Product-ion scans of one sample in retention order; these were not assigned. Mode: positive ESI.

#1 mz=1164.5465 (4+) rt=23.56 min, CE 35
mz[1102.794]=10
mz[1107.241]=10
mz[1126.828]=10
mz[1128.631]=13
mz[1131.159]=24
mz[1135.590]=30
mz[1394.873]=8
mz[1427.586]=7
mz[1432.526]=10
mz[1438.277]=22
mz[1457.320]=8
mz[1464.512]=9
mz[1470.192]=30
mz[1470.926]=11
mz[1475.891]=60
mz[1476.673]=91
mz[1477.291]=15
mz[1498.728]=7
mz[1507.847]=21
mz[1508.644]=15
mz[1513.685]=100
mz[1514.521]=16

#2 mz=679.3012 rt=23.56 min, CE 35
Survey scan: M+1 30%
mz[401.138]=5
mz[464.219]=17
mz[490.117]=14
mz[508.051]=8
mz[522.149]=31
mz[603.221]=5
mz[611.181]=6
mz[619.215]=4
mz[629.161]=13
mz[643.236]=7
mz[647.177]=100

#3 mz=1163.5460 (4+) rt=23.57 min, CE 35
mz[1067.313]=8
mz[1095.476]=6
mz[1102.257]=19
mz[1117.587]=7
mz[1121.939]=6
mz[1130.484]=24
mz[1134.844]=29
mz[1314.963]=7
mz[1325.135]=13
mz[1416.826]=19
mz[1431.600]=6
mz[1437.711]=8
mz[1451.747]=8
mz[1456.928]=7
mz[1469.214]=16
mz[1470.167]=10
mz[1474.009]=6
mz[1475.617]=100
mz[1507.297]=15
mz[1512.750]=36
mz[1513.723]=18
mz[1655.492]=6

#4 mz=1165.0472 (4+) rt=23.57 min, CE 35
mz[1107.052]=5
mz[1108.120]=10
mz[1119.844]=5
mz[1126.673]=7
mz[1127.440]=6
mz[1128.813]=6
mz[1131.004]=6
mz[1131.719]=14
mz[1135.694]=26
mz[1394.741]=5
mz[1420.065]=15
mz[1432.665]=5
mz[1438.072]=7
mz[1438.701]=12
mz[1458.203]=5
mz[1465.135]=5
mz[1471.162]=11
mz[1476.003]=24
mz[1476.934]=100
mz[1507.969]=11
mz[1513.869]=41
mz[1514.563]=26

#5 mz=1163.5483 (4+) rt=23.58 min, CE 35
mz[1102.888]=10
mz[1106.523]=8
mz[1107.357]=12
mz[1119.451]=8
mz[1126.227]=7
mz[1130.678]=13
mz[1135.255]=38
mz[1361.811]=7
mz[1375.255]=5
mz[1419.434]=14
mz[1428.710]=6
mz[1431.708]=5
mz[1432.390]=5
mz[1437.868]=34
mz[1463.798]=7
mz[1469.694]=8
mz[1470.693]=7
mz[1475.261]=21
mz[1476.141]=100
mz[1507.559]=6
mz[1512.871]=19
mz[1513.562]=45

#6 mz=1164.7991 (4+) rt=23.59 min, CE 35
mz[1107.651]=4
mz[1124.571]=4
mz[1126.845]=5
mz[1128.513]=12
mz[1131.319]=20
mz[1135.539]=19
mz[1136.281]=9
mz[1419.774]=9
mz[1420.526]=4
mz[1426.684]=4
mz[1432.758]=6
mz[1438.487]=27
mz[1464.948]=4
mz[1469.739]=4
mz[1470.630]=16
mz[1475.992]=26
mz[1476.790]=100
mz[1502.187]=6
mz[1507.711]=5
mz[1508.532]=10
mz[1513.885]=48
mz[1514.811]=17

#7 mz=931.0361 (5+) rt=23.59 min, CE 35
mz[904.742]=10
mz[908.324]=11
mz[1094.610]=4
mz[1095.565]=5
mz[1102.496]=15
mz[1103.199]=4
mz[1106.335]=5
mz[1107.023]=32
mz[1122.463]=4
mz[1123.281]=13
mz[1124.093]=3
mz[1125.958]=4
mz[1126.566]=8
mz[1128.076]=11
mz[1130.856]=38
mz[1134.587]=11
mz[1135.301]=100
mz[1136.601]=5
mz[1437.714]=5
mz[1475.764]=3

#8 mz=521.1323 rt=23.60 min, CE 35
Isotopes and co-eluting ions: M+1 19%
mz[152.941]=4
mz[273.058]=100
mz[297.145]=5
mz[315.186]=9
mz[339.133]=5
mz[381.164]=7
mz[484.988]=7
mz[503.057]=13

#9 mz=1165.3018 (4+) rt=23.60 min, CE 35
mz[1075.138]=6
mz[1103.389]=6
mz[1107.984]=12
mz[1124.861]=6
mz[1127.196]=7
mz[1128.884]=9
mz[1131.268]=9
mz[1131.942]=8
mz[1135.971]=30
mz[1400.950]=6
mz[1420.326]=6
mz[1432.632]=6
mz[1433.452]=5
mz[1438.823]=21
mz[1457.917]=5
mz[1470.456]=11
mz[1471.360]=12
mz[1476.138]=12
mz[1477.083]=100
mz[1508.529]=9
mz[1513.953]=29
mz[1514.761]=23

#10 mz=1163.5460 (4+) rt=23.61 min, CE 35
mz[1102.654]=9
mz[1106.697]=6
mz[1107.505]=5
mz[1121.611]=5
mz[1128.316]=11
mz[1130.670]=29
mz[1135.194]=49
mz[1382.677]=5
mz[1419.423]=14
mz[1437.544]=17
mz[1438.147]=15
mz[1458.770]=5
mz[1469.579]=11
mz[1470.402]=10
mz[1475.874]=100
mz[1476.638]=27
mz[1501.636]=5
mz[1507.394]=8
mz[1508.062]=7
mz[1512.780]=11
mz[1513.415]=38
mz[1514.070]=6

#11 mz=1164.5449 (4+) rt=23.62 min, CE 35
mz[1098.660]=6
mz[1103.036]=6
mz[1107.459]=8
mz[1124.136]=11
mz[1126.794]=21
mz[1128.427]=13
mz[1131.190]=24
mz[1135.584]=29
mz[1399.962]=5
mz[1419.896]=13
mz[1432.193]=11
mz[1438.370]=37
mz[1464.428]=9
mz[1470.559]=12
mz[1475.726]=26
mz[1476.567]=100
mz[1496.445]=5
mz[1501.952]=5
mz[1507.589]=15
mz[1508.331]=13
mz[1513.462]=42
mz[1514.366]=43

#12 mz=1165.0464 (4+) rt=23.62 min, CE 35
mz[1072.014]=4
mz[1074.927]=4
mz[1107.632]=9
mz[1108.495]=5
mz[1120.040]=4
mz[1124.495]=6
mz[1127.270]=7
mz[1131.387]=13
mz[1135.859]=32
mz[1419.714]=5
mz[1420.682]=7
mz[1432.770]=7
mz[1438.720]=18
mz[1457.692]=3
mz[1458.709]=4
mz[1470.664]=10
mz[1471.462]=7
mz[1476.120]=28
mz[1476.983]=100
mz[1508.080]=9
mz[1508.867]=9
mz[1514.214]=65

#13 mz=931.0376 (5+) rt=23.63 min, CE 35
mz[899.214]=6
mz[904.866]=10
mz[908.316]=13
mz[1078.440]=4
mz[1094.290]=5
mz[1095.703]=5
mz[1102.485]=13
mz[1103.111]=5
mz[1106.840]=37
mz[1107.623]=4
mz[1122.911]=9
mz[1123.799]=4
mz[1126.349]=11
mz[1128.116]=9
mz[1130.884]=41
mz[1134.418]=11
mz[1135.269]=100
mz[1138.216]=4
mz[1437.688]=11
mz[1469.404]=5
mz[1474.964]=4
mz[1475.567]=4

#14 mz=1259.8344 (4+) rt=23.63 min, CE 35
mz[934.377]=64
mz[1021.636]=100
mz[1227.728]=19

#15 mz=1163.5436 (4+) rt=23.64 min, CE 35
mz[1067.593]=12
mz[1091.377]=19
mz[1098.318]=14
mz[1102.595]=26
mz[1107.145]=18
mz[1123.942]=15
mz[1128.268]=32
mz[1130.753]=21
mz[1135.175]=49
mz[1380.846]=12
mz[1399.676]=13
mz[1419.129]=16
mz[1419.816]=15
mz[1432.072]=15
mz[1437.660]=39
mz[1441.886]=18
mz[1470.360]=41
mz[1475.763]=86
mz[1476.444]=100
mz[1495.507]=18
mz[1513.000]=38
mz[1513.774]=57

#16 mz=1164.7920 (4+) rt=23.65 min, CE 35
mz[1094.142]=5
mz[1102.942]=6
mz[1107.867]=7
mz[1124.536]=9
mz[1126.572]=5
mz[1128.639]=8
mz[1131.301]=31
mz[1135.624]=29
mz[1399.960]=4
mz[1419.746]=11
mz[1432.014]=4
mz[1432.796]=5
mz[1438.468]=20
mz[1461.555]=5
mz[1470.345]=20
mz[1471.196]=9
mz[1476.112]=57
mz[1476.838]=100
mz[1507.788]=14
mz[1508.620]=5
mz[1513.875]=47
mz[1514.791]=13

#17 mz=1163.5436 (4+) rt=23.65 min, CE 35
mz[1093.209]=11
mz[1102.356]=19
mz[1106.948]=42
mz[1126.402]=16
mz[1128.022]=15
mz[1130.408]=24
mz[1134.853]=45
mz[1135.604]=9
mz[1356.367]=8
mz[1384.377]=7
mz[1388.314]=9
mz[1406.866]=9
mz[1416.593]=22
mz[1419.220]=21
mz[1425.845]=8
mz[1432.527]=8
mz[1437.480]=11
mz[1457.201]=14
mz[1469.393]=29
mz[1475.174]=55
mz[1475.858]=100
mz[1512.826]=57

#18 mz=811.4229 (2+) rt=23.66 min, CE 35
mz[666.217]=11
mz[666.947]=3
mz[680.414]=52
mz[681.430]=3
mz[722.958]=12
mz[728.164]=4
mz[736.960]=100
mz[737.910]=3
mz[788.484]=18
mz[793.599]=6
mz[794.347]=4
mz[802.130]=3
mz[1065.396]=4
mz[1066.431]=6
mz[1164.469]=7
mz[1165.545]=17
mz[1166.607]=6
mz[1222.508]=7

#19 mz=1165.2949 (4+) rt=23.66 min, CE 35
mz[1103.230]=7
mz[1107.850]=10
mz[1124.868]=5
mz[1127.018]=10
mz[1128.903]=11
mz[1131.480]=22
mz[1135.983]=45
mz[1401.206]=6
mz[1420.513]=6
mz[1432.612]=8
mz[1433.323]=6
mz[1438.544]=18
mz[1465.120]=9
mz[1470.953]=29
mz[1476.208]=20
mz[1476.999]=100
mz[1477.656]=28
mz[1502.484]=6
mz[1508.321]=11
mz[1509.018]=5
mz[1514.283]=53
mz[1515.183]=7

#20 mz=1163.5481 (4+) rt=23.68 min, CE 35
mz[1100.082]=7
mz[1102.976]=8
mz[1119.530]=7
mz[1123.989]=12
mz[1126.440]=19
mz[1130.690]=15
mz[1135.101]=41
mz[1135.900]=9
mz[1400.036]=13
mz[1419.715]=9
mz[1432.005]=15
mz[1432.737]=7
mz[1437.763]=37
mz[1463.755]=7
mz[1470.091]=38
mz[1475.591]=74
mz[1476.254]=100
mz[1501.568]=11
mz[1504.102]=10
mz[1507.064]=8
mz[1513.166]=49
mz[1513.824]=46

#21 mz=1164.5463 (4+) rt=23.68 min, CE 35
mz[1102.964]=9
mz[1107.529]=14
mz[1124.356]=8
mz[1126.730]=9
mz[1128.428]=9
mz[1131.121]=16
mz[1135.511]=32
mz[1400.139]=5
mz[1419.716]=16
mz[1426.712]=4
mz[1432.928]=5
mz[1438.205]=26
mz[1464.166]=5
mz[1469.922]=14
mz[1470.590]=14
mz[1475.500]=11
mz[1476.299]=100
mz[1477.020]=29
mz[1507.450]=11
mz[1508.447]=4
mz[1513.472]=41
mz[1514.159]=29

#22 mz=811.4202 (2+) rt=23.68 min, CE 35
mz[666.228]=14
mz[666.988]=4
mz[680.235]=53
mz[680.999]=20
mz[722.773]=9
mz[723.410]=6
mz[728.103]=7
mz[736.782]=100
mz[737.467]=40
mz[788.337]=15
mz[788.957]=7
mz[793.319]=5
mz[794.007]=9
mz[802.176]=3
mz[995.487]=4
mz[1065.408]=5
mz[1066.478]=8
mz[1164.542]=9
mz[1165.557]=20
mz[1166.540]=6
mz[1221.481]=4
mz[1222.498]=10

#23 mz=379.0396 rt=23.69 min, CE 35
mz[310.004]=30
mz[310.996]=100

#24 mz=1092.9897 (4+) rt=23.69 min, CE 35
mz[1027.578]=9
mz[1032.111]=7
mz[1044.418]=10
mz[1049.112]=8
mz[1051.478]=21
mz[1053.298]=28
mz[1055.862]=24
mz[1057.422]=26
mz[1060.149]=46
mz[1064.504]=39
mz[1337.895]=8
mz[1343.697]=9
mz[1347.267]=8
mz[1364.477]=14
mz[1369.350]=13
mz[1375.198]=14
mz[1375.862]=13
mz[1381.235]=63
mz[1407.288]=10
mz[1413.307]=47
mz[1418.591]=30
mz[1419.236]=100

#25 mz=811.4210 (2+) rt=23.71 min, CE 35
mz[308.249]=3
mz[666.258]=15
mz[679.834]=9
mz[680.482]=56
mz[681.402]=4
mz[722.489]=4
mz[723.211]=12
mz[727.971]=4
mz[728.714]=3
mz[736.775]=100
mz[737.478]=35
mz[788.470]=26
mz[793.682]=13
mz[802.126]=4
mz[995.539]=4
mz[1065.376]=4
mz[1066.551]=8
mz[1164.751]=11
mz[1165.589]=16
mz[1166.553]=6
mz[1222.538]=10
mz[1223.544]=3

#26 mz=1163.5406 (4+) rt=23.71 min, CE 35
mz[1099.795]=12
mz[1107.073]=25
mz[1126.396]=11
mz[1128.211]=16
mz[1130.406]=16
mz[1131.135]=17
mz[1135.139]=46
mz[1381.243]=9
mz[1400.354]=15
mz[1418.853]=14
mz[1419.662]=13
mz[1437.647]=41
mz[1457.483]=10
mz[1469.885]=38
mz[1470.896]=14
mz[1475.643]=67
mz[1476.337]=100
mz[1501.808]=10
mz[1503.294]=10
mz[1507.611]=30
mz[1512.592]=11
mz[1513.427]=87

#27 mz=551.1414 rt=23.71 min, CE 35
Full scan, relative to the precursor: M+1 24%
mz[179.131]=3
mz[195.077]=3
mz[303.136]=100
mz[327.203]=5
mz[345.149]=9
mz[369.112]=5
mz[383.036]=3
mz[411.153]=6
mz[515.092]=8
mz[533.046]=18

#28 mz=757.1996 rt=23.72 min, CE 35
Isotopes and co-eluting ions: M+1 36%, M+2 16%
mz[257.039]=3
mz[293.175]=59
mz[303.108]=100
mz[428.200]=4
mz[431.252]=5
mz[432.254]=8
mz[436.247]=5
mz[447.300]=3
mz[465.147]=5
mz[491.281]=8
mz[538.767]=5
mz[554.107]=5
mz[565.072]=4
mz[592.774]=3
mz[594.074]=50
mz[595.147]=8
mz[653.525]=3
mz[712.983]=13
mz[735.242]=8
mz[738.311]=4
mz[739.117]=5
mz[741.051]=4

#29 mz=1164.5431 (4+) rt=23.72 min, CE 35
mz[1074.573]=4
mz[1102.924]=7
mz[1107.037]=5
mz[1124.223]=5
mz[1126.692]=7
mz[1131.078]=20
mz[1135.564]=27
mz[1136.571]=5
mz[1394.343]=4
mz[1400.221]=6
mz[1419.732]=4
mz[1432.194]=9
mz[1438.081]=25
mz[1457.576]=4
mz[1464.603]=4
mz[1469.957]=7
mz[1470.854]=9
mz[1475.545]=9
mz[1476.470]=100
mz[1507.798]=8
mz[1513.528]=46
mz[1514.329]=19

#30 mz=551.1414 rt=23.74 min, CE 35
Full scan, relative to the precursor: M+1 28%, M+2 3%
mz[195.026]=3
mz[303.076]=100
mz[327.084]=5
mz[345.123]=8
mz[369.196]=5
mz[383.089]=4
mz[400.969]=3
mz[411.133]=6
mz[515.064]=7
mz[533.110]=15

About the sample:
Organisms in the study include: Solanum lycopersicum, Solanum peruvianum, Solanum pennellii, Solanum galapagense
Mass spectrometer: LTQ-FT (Thermo Fisher Scientific)
Run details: cultivar: LA1408; organism: Solanum galapagense; tissue: fruit
Data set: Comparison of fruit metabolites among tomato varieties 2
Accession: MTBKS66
